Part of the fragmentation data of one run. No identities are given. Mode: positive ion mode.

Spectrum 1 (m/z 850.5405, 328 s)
Minor (4–15 %): m/z 700.4771	663.4501	595.3975	563.3751	399.2436	299.2099	233.0999	215.1458
Major (15–50 %): m/z 699.4750	681.4584	631.4167	613.4110	183.1165	155.0825	123.0521	101.0282
Dominant (> 50 %): m/z 249.1690	223.1509

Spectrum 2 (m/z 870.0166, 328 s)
Minor (4–15 %): m/z 739.4278	738.4221	719.4083	700.4648	699.4748	440.2339	231.1590	183.1163	161.0566	155.0817	129.0620	129.0271	121.0713
Major (15–50 %): m/z 737.4186	249.1690	223.1514	101.0282
Dominant (> 50 %): m/z 870.0138

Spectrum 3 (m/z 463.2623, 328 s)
Minor (4–15 %): m/z 451.1965	434.1852	415.1750	397.1600	379.1509	370.8802	300.0507	284.9957	282.0366	225.0204	223.0457	194.9148	188.8986
Major (15–50 %): m/z 433.1836	299.0500
Dominant (> 50 %): m/z 463.2610

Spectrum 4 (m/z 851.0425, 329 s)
Minor (4–15 %): m/z 613.4100	563.3740	337.2643	305.2325	299.2085	224.1539	215.1499	205.1388	147.0918	145.0749	101.0272
Major (15–50 %): m/z 699.4684	681.4566	249.1695	183.1152	155.0826	123.0526
Dominant (> 50 %): m/z 223.1514

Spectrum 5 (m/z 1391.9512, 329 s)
Major (15–50 %): m/z 706.4852	687.4670	669.4573	651.4472	637.4318	620.4261	619.4211	601.4089	587.3936	569.3828	405.2910	405.2584	365.2222	351.2800	267.2177	263.1854
Dominant (> 50 %): m/z 705.4807	223.1511

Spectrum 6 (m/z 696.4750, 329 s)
Minor (4–15 %): m/z 619.4214	587.3953	277.1284	269.1241	237.0947	211.0771	193.0663	181.0637	179.1210	155.0820	147.0912	123.0521
Major (15–50 %): m/z 263.1847	251.1122	224.1552	183.1164	129.0268
Dominant (> 50 %): m/z 223.1515

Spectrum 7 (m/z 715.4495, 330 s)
Minor (4–15 %): m/z 413.2155	398.1491	377.1911	372.2114	369.1860	363.2021	351.1761	329.1501	311.1412	291.1592	290.1704	271.1075	263.1871	183.1174
Major (15–50 %): m/z 397.1470	337.1596	223.1511
Dominant (> 50 %): m/z 715.4477

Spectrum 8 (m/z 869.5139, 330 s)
Major (15–50 %): m/z 737.4205	700.4680	681.4661	613.4090	427.3155	391.2830	359.2485	231.1576	183.1155	159.0936	155.0823	129.0278	123.0520	101.0284
Dominant (> 50 %): m/z 869.5130	699.4683	249.1693	223.1515

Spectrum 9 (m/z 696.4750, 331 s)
Minor (4–15 %): m/z 587.3936	569.3815	277.1297	237.0951	211.0777	205.1390	165.0674	161.1086	155.0828	147.0909	123.0520
Major (15–50 %): m/z 263.1861	251.1117	224.1547	193.0657	183.1167	129.0269
Dominant (> 50 %): m/z 223.1515

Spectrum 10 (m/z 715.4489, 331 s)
Minor (4–15 %): m/z 413.2187	395.2009	372.2069	369.1868	329.1530	299.1757	291.1579	282.1551	263.1857	183.1164	129.0274
Major (15–50 %): m/z 397.1460	377.1933	351.1747	337.1576	311.1410	223.1510
Dominant (> 50 %): m/z 715.4490

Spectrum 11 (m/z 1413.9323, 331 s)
Trace (≤ 4 %): m/z 1411.9165	923.5707	729.4703	728.4650	710.4536	709.4492	705.4779	687.4708	667.4408	569.3852	513.3311	245.1768	223.1509
Minor (4–15 %): m/z 727.4637
Dominant (> 50 %): m/z 1413.9319

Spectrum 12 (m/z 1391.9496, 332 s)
Major (15–50 %): m/z 706.4855	687.4682	669.4568	651.4462	620.4236	619.4214	587.3950	569.3831	405.2567	373.2293	365.2237	351.2793	333.1952	269.1234	267.2177	263.1863
Dominant (> 50 %): m/z 705.4807	223.1517

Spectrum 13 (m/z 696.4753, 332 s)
Minor (4–15 %): m/z 373.2590	373.2293	267.2169	237.0964	163.0881	161.1081	155.0815	147.0921	123.0516	107.0542
Major (15–50 %): m/z 263.1855	251.1109	224.1552	211.0773	193.0642	183.1158	129.0262
Dominant (> 50 %): m/z 223.1508

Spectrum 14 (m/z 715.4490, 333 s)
Minor (4–15 %): m/z 668.9369	668.4344	634.9088	634.4009	413.2157	397.1459	395.1999	369.1874	329.1528	311.1393	291.1575	263.1864	223.1508	183.1162	155.0824	129.0272
Major (15–50 %): m/z 337.1587
Dominant (> 50 %): m/z 715.4484

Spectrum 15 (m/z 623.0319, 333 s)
Trace (≤ 4 %): m/z 291.9271	289.9322
Minor (4–15 %): m/z 541.0068	457.9810	415.9662	413.9700	351.9530	331.9442
Major (15–50 %): m/z 558.0148	477.9846	475.9895	455.9820	393.9638
Dominant (> 50 %): m/z 623.0314	540.0042

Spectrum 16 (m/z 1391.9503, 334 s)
Major (15–50 %): m/z 706.4835	687.4693	669.4582	651.4469	637.4309	619.4206	601.4086	587.3934	569.3829	405.2569	373.2298	365.2231	333.1959	269.1244	263.1855	183.1163
Dominant (> 50 %): m/z 705.4800	223.1511

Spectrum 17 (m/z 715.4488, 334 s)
Minor (4–15 %): m/z 684.9488	684.4478	668.9355	634.9021	634.4033	413.2138	397.1457	395.2007	329.1520	311.1387	289.1182	271.1072	155.0816	129.0264
Major (15–50 %): m/z 337.1572	223.1508	183.1162
Dominant (> 50 %): m/z 715.4477

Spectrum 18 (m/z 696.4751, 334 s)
Minor (4–15 %): m/z 181.0636	175.1246	109.0715
Major (15–50 %): m/z 405.2556	289.2032	277.1288	263.1854	251.1117	224.1559	193.0654	155.0830	147.0917	129.0639	129.0273	123.0523	107.0552
Dominant (> 50 %): m/z 223.1508	183.1163

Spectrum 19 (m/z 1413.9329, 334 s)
Trace (≤ 4 %): m/z 1411.9076	923.5712	728.4665	727.4599	709.4462	667.4391	651.4555	495.3222	223.1534	183.1187	163.0882
Dominant (> 50 %): m/z 1413.9329

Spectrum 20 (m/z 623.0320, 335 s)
Trace (≤ 4 %): m/z 373.9553	353.9482
Minor (4–15 %): m/z 541.0064	457.9771	455.9833	415.9676	413.9712	351.9504	331.9435	289.9298
Major (15–50 %): m/z 558.0150	477.9861	475.9894	393.9632
Dominant (> 50 %): m/z 623.0317	540.0042

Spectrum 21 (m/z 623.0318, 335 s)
Minor (4–15 %): m/z 541.0067	457.9782	415.9665	413.9706	353.9466	351.9502	333.9379	331.9428	291.9267	290.9137	289.9294
Major (15–50 %): m/z 558.0142	477.9851	475.9896	455.9821	393.9635
Dominant (> 50 %): m/z 623.0315	540.0043

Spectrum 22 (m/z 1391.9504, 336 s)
Major (15–50 %): m/z 706.4818	687.4688	669.4548	651.4449	637.4292	620.4225	587.3916	569.3841	405.2563	365.2223	333.1955	269.1222	267.2156	263.1872	183.1161
Dominant (> 50 %): m/z 705.4774	619.4258	223.1505

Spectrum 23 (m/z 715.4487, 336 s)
Minor (4–15 %): m/z 707.4306	634.4042	479.2643	413.2137	369.1865	339.1358	291.1601	289.1182	263.1873	165.1008	163.0889	155.0820
Major (15–50 %): m/z 397.1482	337.1578	282.1531	223.1523	183.1164
Dominant (> 50 %): m/z 715.4490

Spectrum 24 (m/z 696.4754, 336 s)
Major (15–50 %): m/z 587.3942	289.2058	277.1271	263.1859	251.1105	209.1344	183.1168	173.1094	165.1046	165.0666	161.1100	155.0836	149.1063	147.0911	129.0272	107.0561	99.0479
Dominant (> 50 %): m/z 223.1513

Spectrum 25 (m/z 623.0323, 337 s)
Minor (4–15 %): m/z 541.0052	478.9819	457.9790	415.9662	413.9704	395.9595	373.9592	353.9452	351.9511	331.9435	289.9288
Major (15–50 %): m/z 558.0140	477.9848	475.9909	455.9843	393.9626
Dominant (> 50 %): m/z 623.0319	540.0043

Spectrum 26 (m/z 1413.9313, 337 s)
Trace (≤ 4 %): m/z 1411.9069	1410.9283	1199.8173	728.4683	710.4608	709.4539	668.4557	667.4377	635.4198	513.3422	223.1546	155.0829
Minor (4–15 %): m/z 727.4609
Dominant (> 50 %): m/z 1413.9318

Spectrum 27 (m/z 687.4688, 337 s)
Minor (4–15 %): m/z 277.1305	123.0525
Major (15–50 %): m/z 269.1246	263.1841	251.1128	237.0962	224.1547	205.1387	193.0644	191.1223	183.1165	161.1088	147.0921	145.0768	129.0266	121.0728	95.0530
Dominant (> 50 %): m/z 223.1503

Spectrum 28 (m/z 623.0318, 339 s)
Minor (4–15 %): m/z 559.0179	541.0059	478.9851	415.9670	413.9697	353.9478	351.9514	331.9427	329.9467	289.9317	269.9228
Major (15–50 %): m/z 558.0150	477.9842	475.9895	455.9833	393.9641
Dominant (> 50 %): m/z 623.0308	540.0040

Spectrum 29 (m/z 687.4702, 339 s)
Minor (4–15 %): m/z 684.4496	373.2338	237.0955	161.1085	135.0906	123.0529	119.0587
Major (15–50 %): m/z 373.2656	267.2148	263.1851	251.1105	224.1562	183.1164	165.0685	163.0899	129.0260	107.0530
Dominant (> 50 %): m/z 223.1508

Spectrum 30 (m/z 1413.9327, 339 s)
Trace (≤ 4 %): m/z 923.5682	709.4462	667.4341	333.2272	132.9629	107.9396
Minor (4–15 %): m/z 1411.9126	727.4548
Dominant (> 50 %): m/z 1413.9318

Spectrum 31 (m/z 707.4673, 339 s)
Major (15–50 %): m/z 644.0240	249.1726	229.1450	205.1335	193.1031	189.1436	166.0729	163.0902	151.0861	121.0744	109.0707	99.0496	95.0182
Dominant (> 50 %): m/z 224.1537	223.1530	191.1216	183.1152	129.0255

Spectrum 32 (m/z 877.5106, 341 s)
Minor (4–15 %): m/z 873.5190	733.3710	721.4250	719.4129	717.4273	716.9246	716.4276	455.2431	249.1691	223.1526	183.1181	161.0579	155.0830	147.0912	143.0455
Major (15–50 %): m/z 737.4125	101.0278
Dominant (> 50 %): m/z 877.5139

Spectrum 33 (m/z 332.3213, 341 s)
Trace (≤ 4 %): m/z 92.0236
Major (15–50 %): m/z 241.2538
Dominant (> 50 %): m/z 332.3203	240.2516	91.0213

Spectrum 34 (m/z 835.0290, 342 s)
Minor (4–15 %): m/z 663.4448	614.4111	545.3581	291.1440
Major (15–50 %): m/z 681.4601	631.4200	613.4102	595.4006	581.3814	563.3719	337.2634	224.1545	183.1163	155.0826	123.0516	101.0282
Dominant (> 50 %): m/z 249.1688	223.1515

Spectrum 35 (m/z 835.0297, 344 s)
Minor (4–15 %): m/z 663.4457	631.4193	595.3982	581.3854	563.3700	399.2460	337.2642	299.2091	291.1459	205.1390
Major (15–50 %): m/z 681.4602	613.4106	249.1687	224.1557	183.1168	155.0825	101.0282
Dominant (> 50 %): m/z 223.1514

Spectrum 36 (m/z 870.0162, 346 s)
Minor (4–15 %): m/z 739.4201	719.4057	447.7473	447.2446	440.2380	367.7078	367.2039	249.1678	223.1509	183.1155	161.0579	155.0828	101.0284	99.0128	87.0104
Major (15–50 %): m/z 738.4223	737.4196
Dominant (> 50 %): m/z 870.0171

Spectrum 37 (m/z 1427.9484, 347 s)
Trace (≤ 4 %): m/z 1425.9285	728.4711	727.4625	724.4720	723.4695	513.3433
Dominant (> 50 %): m/z 1427.9487

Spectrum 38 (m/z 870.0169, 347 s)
Minor (4–15 %): m/z 738.4212	719.4055	447.7484	447.2436	440.7405	440.2368	439.2274	381.1871	367.2045	249.1691	183.1183	161.0571	129.0270	101.0290
Major (15–50 %): m/z 868.5056	737.4189	223.1512
Dominant (> 50 %): m/z 870.0181

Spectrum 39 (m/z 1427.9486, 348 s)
Trace (≤ 4 %): m/z 1425.9359	937.5950	728.4691	724.4692	723.4719	722.9651	513.3366	495.3266
Minor (4–15 %): m/z 727.4645
Dominant (> 50 %): m/z 1427.9480

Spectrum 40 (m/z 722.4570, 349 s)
Minor (4–15 %): m/z 381.1880	370.2107	365.1954	338.1635	311.1407	289.1214	271.1066	265.1345	256.1359	251.1095	207.0837	183.1175
Major (15–50 %): m/z 413.2156	329.1516	223.1510	143.0432
Dominant (> 50 %): m/z 722.4567	337.1606

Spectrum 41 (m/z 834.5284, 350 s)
Major (15–50 %): m/z 681.4603	632.4234	631.4246	613.4102	595.3974	581.3810	563.3714	305.2362	291.1461	224.1555	205.1403	161.0565	155.0828	123.0526	101.0282
Dominant (> 50 %): m/z 249.1684	223.1511	183.1162

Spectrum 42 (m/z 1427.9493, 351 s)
Trace (≤ 4 %): m/z 1424.9253	937.5787	723.4631	277.1991	158.9431
Minor (4–15 %): m/z 1425.9291	727.4622
Dominant (> 50 %): m/z 1427.9485

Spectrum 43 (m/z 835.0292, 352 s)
Minor (4–15 %): m/z 681.4710	224.1550	215.1452	161.0575	159.0922	139.0858	97.0341
Major (15–50 %): m/z 613.4082	563.3756	545.3617	305.2356	291.1444	249.1689	187.1259	155.0820	101.0273
Dominant (> 50 %): m/z 223.1523	183.1152

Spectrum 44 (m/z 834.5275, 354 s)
Minor (4–15 %): m/z 595.3993	545.3563	359.2483	291.1463	215.1454	205.1379	159.0921
Major (15–50 %): m/z 681.4557	613.4068	581.3829	399.2461	249.1694	224.1542	155.0822	123.0518	101.0279
Dominant (> 50 %): m/z 223.1514	183.1165

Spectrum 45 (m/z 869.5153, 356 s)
Trace (≤ 4 %): m/z 87.0121
Minor (4–15 %): m/z 789.4787	738.4241	737.4156	724.4041	723.3986	719.3995	705.3901	447.2441	367.2054	249.1678	223.1525	183.1157	161.0570	129.0278	101.0279	99.0119
Dominant (> 50 %): m/z 869.5131

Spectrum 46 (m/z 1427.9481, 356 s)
Trace (≤ 4 %): m/z 1425.9274	729.4801	728.4653	724.4705	723.4668	513.3355	497.2681
Minor (4–15 %): m/z 727.4637
Dominant (> 50 %): m/z 1427.9493

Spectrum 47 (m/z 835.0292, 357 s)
Minor (4–15 %): m/z 681.4598	399.2456	359.2484	291.1461	145.0758
Major (15–50 %): m/z 631.4206	613.4095	581.3842	563.3700	545.3585	249.1680	224.1558	215.1465	155.0815	123.0517	101.0282
Dominant (> 50 %): m/z 223.1513	183.1161

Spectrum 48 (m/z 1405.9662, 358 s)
Minor (4–15 %): m/z 687.4693	651.4478	619.4224	569.3831	405.2926	351.2798	267.2168	224.1542	183.1162
Major (15–50 %): m/z 706.4835	705.4803	633.4347	601.4105	583.3995	263.1858	251.1117	143.0444
Dominant (> 50 %): m/z 223.1516

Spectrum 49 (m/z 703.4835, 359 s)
Minor (4–15 %): m/z 587.3943	289.2013	161.1091	155.0832	147.0921	133.0748	129.0267	123.0521	121.0724	119.0564	101.0282
Major (15–50 %): m/z 263.1858	251.1107	224.1544	207.0816	183.1163
Dominant (> 50 %): m/z 223.1514	143.0444

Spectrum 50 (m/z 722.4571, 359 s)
Minor (4–15 %): m/z 397.1429	381.1877	369.1889	365.1905	338.1621	289.1183	271.1071	251.1111	207.0838
Major (15–50 %): m/z 413.2160	370.7114	370.2100	329.1544	256.1350	223.1515	143.0441
Dominant (> 50 %): m/z 722.4575	337.1577

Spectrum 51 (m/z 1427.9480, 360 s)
Trace (≤ 4 %): m/z 937.5887	728.4683	724.4708	723.4670	722.9645	722.4554	513.3362
Minor (4–15 %): m/z 727.4656
Dominant (> 50 %): m/z 1427.9482

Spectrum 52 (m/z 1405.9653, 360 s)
Major (15–50 %): m/z 706.4838	687.4681	633.4352	619.4208	601.4099	583.3977	569.3836	405.2917	387.2459	347.2124	267.2177	263.1858	251.1122	224.1554	183.1162
Dominant (> 50 %): m/z 705.4803	223.1515	143.0442

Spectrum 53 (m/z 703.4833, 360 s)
Minor (4–15 %): m/z 215.1458	205.1392	161.1085	145.0750	139.0853	123.0512	121.0728
Major (15–50 %): m/z 263.1855	251.1112	224.1548	207.0812	191.1219	147.0914	129.0266	101.0278
Dominant (> 50 %): m/z 223.1514	183.1163	143.0441

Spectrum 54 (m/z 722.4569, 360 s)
Minor (4–15 %): m/z 439.2327	381.1873	369.1831	338.1621	329.1519	289.1205	271.1099	265.1324	251.1130	223.1495	183.1169
Major (15–50 %): m/z 413.2142	370.7128	370.2098	256.1351	143.0448
Dominant (> 50 %): m/z 722.4570	337.1588

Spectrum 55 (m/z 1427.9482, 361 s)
Trace (≤ 4 %): m/z 937.5923	728.4677	724.4694	723.4712	722.9561	722.4536	513.3347	495.3211
Minor (4–15 %): m/z 727.4617
Dominant (> 50 %): m/z 1427.9479

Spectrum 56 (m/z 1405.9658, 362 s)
Major (15–50 %): m/z 706.4827	687.4667	633.4359	619.4182	601.4088	583.3961	569.3852	419.2722	405.2589	387.2448	347.2116	267.2179	263.1853	251.1134	183.1165
Dominant (> 50 %): m/z 705.4827	223.1511	143.0445

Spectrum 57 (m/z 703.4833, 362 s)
Minor (4–15 %): m/z 619.4252	601.4053	347.2131	291.1467	207.0804	177.1436	175.1247	173.1073	165.1045	161.1076	155.0840
Major (15–50 %): m/z 263.1848	251.1108	183.1171	147.0910	123.0514
Dominant (> 50 %): m/z 223.1508	143.0446

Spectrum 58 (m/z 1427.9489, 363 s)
Trace (≤ 4 %): m/z 937.6058	903.0450	889.1487	729.4750	728.4622	723.4752	513.3424	495.3170	226.9230
Minor (4–15 %): m/z 1425.9213	727.4576
Dominant (> 50 %): m/z 1427.9479

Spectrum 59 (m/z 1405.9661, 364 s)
Major (15–50 %): m/z 706.4844	687.4684	665.4687	651.4473	633.4337	619.4238	601.4108	587.3958	583.4045	267.2189	251.1126	224.1541	215.1465	207.0814	143.0441
Dominant (> 50 %): m/z 705.4756	263.1844	223.1514

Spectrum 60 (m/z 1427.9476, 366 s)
Trace (≤ 4 %): m/z 1425.9427	937.6041	728.4648	724.4768	723.4684	513.3417	495.3278
Minor (4–15 %): m/z 727.4605
Dominant (> 50 %): m/z 1427.9486

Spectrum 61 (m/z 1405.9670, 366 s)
Major (15–50 %): m/z 706.4851	687.4702	633.4348	619.4186	615.4240	601.4114	569.3784	405.2934	387.2442	347.2105	307.2150	267.2179	263.1870	251.1114	183.1174	143.0443
Dominant (> 50 %): m/z 705.4799	223.1514

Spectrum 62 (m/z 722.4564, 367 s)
Minor (4–15 %): m/z 397.1474	372.2036	370.7113	338.1617	311.1403	289.1169	271.1071	263.1868	223.1523
Major (15–50 %): m/z 413.2166	369.1847	365.1883	329.1549	256.1353	143.0433
Dominant (> 50 %): m/z 722.4573	370.2111	337.1595

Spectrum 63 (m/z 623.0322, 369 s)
Trace (≤ 4 %): m/z 287.9365
Minor (4–15 %): m/z 541.0068	478.9846	457.9777	415.9653	413.9706	353.9458	351.9515	331.9440	289.9297
Major (15–50 %): m/z 558.0159	477.9850	475.9887	455.9823	393.9640
Dominant (> 50 %): m/z 623.0325	540.0041

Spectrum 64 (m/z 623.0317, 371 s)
Minor (4–15 %): m/z 541.0067	457.9801	415.9667	413.9702	373.9554	353.9466	351.9489	331.9421	289.9307	287.9350	269.9250
Major (15–50 %): m/z 558.0152	477.9856	475.9910	455.9818	393.9635
Dominant (> 50 %): m/z 623.0313	540.0035

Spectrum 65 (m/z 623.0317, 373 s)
Trace (≤ 4 %): m/z 478.9832
Minor (4–15 %): m/z 541.0049	457.9756	455.9810	415.9650	413.9695	351.9500	331.9430	289.9297
Major (15–50 %): m/z 558.0149	477.9860	475.9890	393.9633
Dominant (> 50 %): m/z 623.0320	540.0039

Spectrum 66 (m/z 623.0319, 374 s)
Trace (≤ 4 %): m/z 353.9462	329.9468
Minor (4–15 %): m/z 541.0065	478.9838	457.9776	455.9832	415.9640	413.9688	351.9500	331.9429	289.9290
Major (15–50 %): m/z 558.0151	477.9847	475.9899	393.9624
Dominant (> 50 %): m/z 623.0325	540.0041

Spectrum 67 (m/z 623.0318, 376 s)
Minor (4–15 %): m/z 559.0179	541.0067	457.9766	415.9652	413.9714	395.9602	351.9507	331.9445	290.9147	289.9316	269.9221
Major (15–50 %): m/z 558.0146	477.9856	475.9893	455.9820	393.9627
Dominant (> 50 %): m/z 623.0320	540.0032

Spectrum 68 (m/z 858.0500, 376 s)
Minor (4–15 %): m/z 359.2487	161.0565	159.0919	137.0691
Major (15–50 %): m/z 700.4739	699.4697	681.4641	631.4222	613.4105	595.3974	249.1699	224.1554	215.1436	183.1160	155.0824	129.0272	101.0282
Dominant (> 50 %): m/z 223.1513

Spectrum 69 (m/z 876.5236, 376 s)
Minor (4–15 %): m/z 796.4737	739.4173	738.4195	719.4081	579.2390	367.2072	249.1717	249.1286	183.1162	155.0818	129.0269	123.0525
Major (15–50 %): m/z 737.4134	447.7457	447.2392	223.1522	101.0286
Dominant (> 50 %): m/z 876.5206

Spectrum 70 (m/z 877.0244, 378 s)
Minor (4–15 %): m/z 796.9848	738.4167	449.2386	447.7455	447.2469	439.1599	421.1478	337.1604	249.1685	224.1544	183.1182	161.0567	155.0820	143.0430
Major (15–50 %): m/z 737.4177	223.1519	101.0281
Dominant (> 50 %): m/z 877.0244

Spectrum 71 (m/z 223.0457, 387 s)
Minor (4–15 %): m/z 214.9654	210.9901	208.0135	196.9545	194.9753	191.9783	162.9486	151.0018	98.9483	91.0258	84.9247	81.9860
Major (15–50 %): m/z 209.9939
Dominant (> 50 %): m/z 208.9940	207.0151	190.9804

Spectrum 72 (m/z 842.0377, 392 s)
Major (15–50 %): m/z 839.4955	681.4598	631.4207	614.4116	613.4088	563.3693	359.2487	305.2361	291.1467	225.0579	224.1567	205.1393	183.1174	155.0820	101.0284	96.9960
Dominant (> 50 %): m/z 249.1690	223.1510

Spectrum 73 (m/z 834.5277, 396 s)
Major (15–50 %): m/z 681.4601	663.4507	632.4219	595.3976	581.3826	563.3694	545.3619	359.2471	291.1462	161.0577	155.0817	123.0513	101.0281
Dominant (> 50 %): m/z 631.4240	613.4079	249.1691	223.1512	183.1156

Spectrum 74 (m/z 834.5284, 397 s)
Major (15–50 %): m/z 682.4623	681.4586	663.4488	632.4232	614.4134	595.3992	581.3824	563.3713	545.3588	359.2485	161.0565	155.0820
Dominant (> 50 %): m/z 631.4199	613.4092	249.1695	223.1516	183.1168	101.0280

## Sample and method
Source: Rivulariaceae (cyanobacteria)
Mass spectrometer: maXis
This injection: method: C18 reversed phase LC-MS/MS, maXis Q-TOF, ESI
Title: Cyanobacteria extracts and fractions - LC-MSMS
